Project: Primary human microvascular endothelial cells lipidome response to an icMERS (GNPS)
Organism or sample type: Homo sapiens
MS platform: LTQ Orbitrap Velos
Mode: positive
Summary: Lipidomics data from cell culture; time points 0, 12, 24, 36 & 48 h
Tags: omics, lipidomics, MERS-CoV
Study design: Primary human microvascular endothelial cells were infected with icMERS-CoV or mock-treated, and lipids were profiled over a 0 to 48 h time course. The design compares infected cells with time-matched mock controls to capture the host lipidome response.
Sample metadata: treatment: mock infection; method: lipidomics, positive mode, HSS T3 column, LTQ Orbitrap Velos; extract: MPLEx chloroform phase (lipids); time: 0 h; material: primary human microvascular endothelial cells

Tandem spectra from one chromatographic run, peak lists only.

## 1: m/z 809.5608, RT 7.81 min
779.9880  10000
434.2302  8877
793.5302  7036
792.4553  6748
779.2993  4612
791.4345  4526
777.5048  3850
749.5924  3271
764.4478  3040
751.2537  2786
624.6432  2659
416.3856  2593
398.3007  2568
774.4318  2561
800.6809  2532
723.5211  2393
773.4321  2296
433.3449  2255
609.2627  1843
376.2627  1656
763.4037  1576
712.5545  1559

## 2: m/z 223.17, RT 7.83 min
205.1991  10000
167.1553  1719
177.1681  1681
147.1917  1293
153.1792  1081
163.1670  978
139.1562  900
179.1758  834
187.1376  806
109.1490  793
123.1135  785
195.2280  753
121.1532  649
181.2180  610
191.1075  529
127.1089  445
135.1617  431

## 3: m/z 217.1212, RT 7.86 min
189.1673  10000
199.1375  7856
175.1464  5967
149.1336  3838
161.1498  3459
147.1436  2145
155.1326  1667
135.1300  1622
133.1763  1334
200.1580  822
176.1377  781
128.9303  557
167.0090  497
105.0274  482
119.1358  475
123.0746  464

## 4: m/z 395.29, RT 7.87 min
378.2639  10000
311.2037  1324
377.2530  997
310.2008  732
149.0587  560
279.1529  535

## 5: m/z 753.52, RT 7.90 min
377.2877  10000
736.4805  9004
378.2560  6226
376.2992  6113
693.5073  800

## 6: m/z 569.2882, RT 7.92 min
285.1053  10000
325.2015  9839
135.0499  4807
327.1620  4524
265.1027  3127
457.3751  1433
551.2531  1285
283.1931  1199
173.1605  798
159.0731  754
552.3670  601
149.1058  562
326.2264  482
286.1872  452
307.2392  401

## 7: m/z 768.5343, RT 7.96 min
393.4091  10000
751.6257  6450
392.3902  4014
376.3346  2603
750.5081  2379
374.4049  1779
738.3459  895
656.6327  707
733.6091  594
739.6042  574
375.3013  567
759.4662  559
467.4599  546
485.8405  496

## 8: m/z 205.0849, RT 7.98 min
149.0348  10000
187.1551  3503
177.1553  2695
135.1732  2166
163.1728  1600

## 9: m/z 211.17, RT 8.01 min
165.1820  10000
193.1448  5703
109.1203  2214
123.0990  2010
141.0771  1990
127.0952  1707
155.1101  1148
137.0872  930
95.1333  919
83.0979  869
151.1955  785
111.1227  641
175.1664  627
169.2082  437

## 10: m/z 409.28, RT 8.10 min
391.2713  10000
392.2669  3105
349.2994  1656
363.3318  1364
394.4106  1118
335.2635  1030
373.3955  984
377.3259  948
351.3674  873
321.3588  851
307.2561  772
210.2075  729
309.2976  728
277.2048  659
353.3347  638
123.1584  621
336.2944  565
205.1773  534
279.1749  533
183.1129  526
255.2123  515
293.2268  462

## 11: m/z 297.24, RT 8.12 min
279.2304  10000
109.1005  1885
175.0745  1829
261.2202  1642
251.2357  1401
149.1317  1345
233.2253  1260
123.1163  928
147.0797  784
243.2096  630
137.0955  619
151.1474  616
203.1784  605
139.1112  598
121.1004  521
165.1632  516
155.1059  464
95.0848  443
137.1317  440
135.1163  405

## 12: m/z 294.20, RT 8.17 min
277.1544  10000
221.0716  8647
276.2871  1656
210.0820  1095
209.1826  546

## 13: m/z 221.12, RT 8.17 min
221.1165  10000
165.0539  1886
179.1060  901
193.1215  645
137.0592  269
151.0748  233
165.0906  194
203.1060  190
203.1423  177
147.0798  176
175.1111  154
161.0952  90

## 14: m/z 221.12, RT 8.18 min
165.0393  10000
203.1440  4548
179.1559  1083
193.1158  1065

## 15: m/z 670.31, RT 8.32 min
199.1684  10000
171.1372  1590
133.0848  685

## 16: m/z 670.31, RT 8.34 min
653.5113  10000
652.6519  1169
199.2197  1147
635.5425  739
295.2740  552
625.4952  437

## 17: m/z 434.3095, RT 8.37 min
376.3320  10000
416.3437  2778
417.3462  1650
374.4207  569
350.3505  539
377.1881  413
359.3095  408

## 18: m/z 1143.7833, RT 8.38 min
1108.5807  10000
938.8664  8219
1126.8649  8197
944.7079  7748
1100.4796  7560
1056.0623  7516
1085.6481  6343
1083.2316  5239
1111.5127  4888
1037.6333  4363
917.4958  3740
423.5052  3613
443.3214  3526
1006.5600  3014
1112.9403  2779
404.2357  2746
859.6346  2437
831.4706  1621

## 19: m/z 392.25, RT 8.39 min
308.1955  10000
374.2421  3882
392.2526  1775
207.1121  648

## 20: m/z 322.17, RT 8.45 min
304.2026  10000
305.1924  6898
266.1486  5657
303.2478  3102
251.0982  1955
220.1318  1483
264.2024  1194
286.2634  1042
238.1574  892
277.2045  839
221.1722  733
123.1404  707
248.2110  668
294.2692  666
262.2005  650
276.1770  644
261.2744  637
287.1825  626
252.2258  622
236.2312  614
290.2909  593
235.2513  592

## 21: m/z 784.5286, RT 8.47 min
754.9885  10000
393.3310  7344
767.6042  5361
392.4346  3992
599.6568  3777
697.5558  3054
766.4256  2864
409.3922  2766
749.4002  2278
391.7659  2067
776.2048  1592
227.2283  1432
577.7039  1188
750.7415  1149
597.2967  1065
686.7929  1033
678.0862  996
699.5186  967
199.1909  950
208.1046  845
596.2772  801
483.4413  752

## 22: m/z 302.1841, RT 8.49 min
275.2001  10000
285.1573  1375
284.2170  1235
218.1383  727
228.1572  456

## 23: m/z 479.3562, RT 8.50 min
392.2520  10000
102.1270  7432
308.1952  6875
374.2417  4426
103.1302  2512
423.1300  587
193.0618  448

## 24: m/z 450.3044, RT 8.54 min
392.2944  10000
433.2776  2671
432.3501  1813
377.3466  758
376.2868  699

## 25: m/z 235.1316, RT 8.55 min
217.1214  10000
235.1320  5815
179.0695  3726
189.1267  2852
149.0591  2173
95.0484  799
151.0746  765
189.0900  721
165.0904  720
113.0591  679
161.0954  577
123.0798  462
175.1109  433
179.1059  431

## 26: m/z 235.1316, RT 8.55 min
217.1357  10000
179.1013  2590
189.1593  1011
165.1199  953
151.1064  580
149.1021  568
113.0981  406

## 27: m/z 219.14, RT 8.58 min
201.1267  10000
149.0618  3857
135.1054  3127
177.1132  2612
191.2299  2227
161.1263  1948
175.1479  1600
173.1980  1370
123.1348  711
159.1594  595
121.1284  588
151.1427  489

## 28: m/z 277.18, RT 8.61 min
221.1099  10000
259.1665  7651
155.0842  2197
165.0832  870
149.0922  735
219.1557  709
137.1089  695
249.1928  659
193.1092  557
203.1189  504
231.1507  490
233.2151  482

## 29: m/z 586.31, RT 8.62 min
569.2875  10000
135.0799  5215
325.1785  3474
285.1474  3293
419.2201  1052
133.0643  850
173.0954  628

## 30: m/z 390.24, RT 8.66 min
306.2223  10000
307.1478  1595
372.2799  554
362.1815  517
223.1302  436
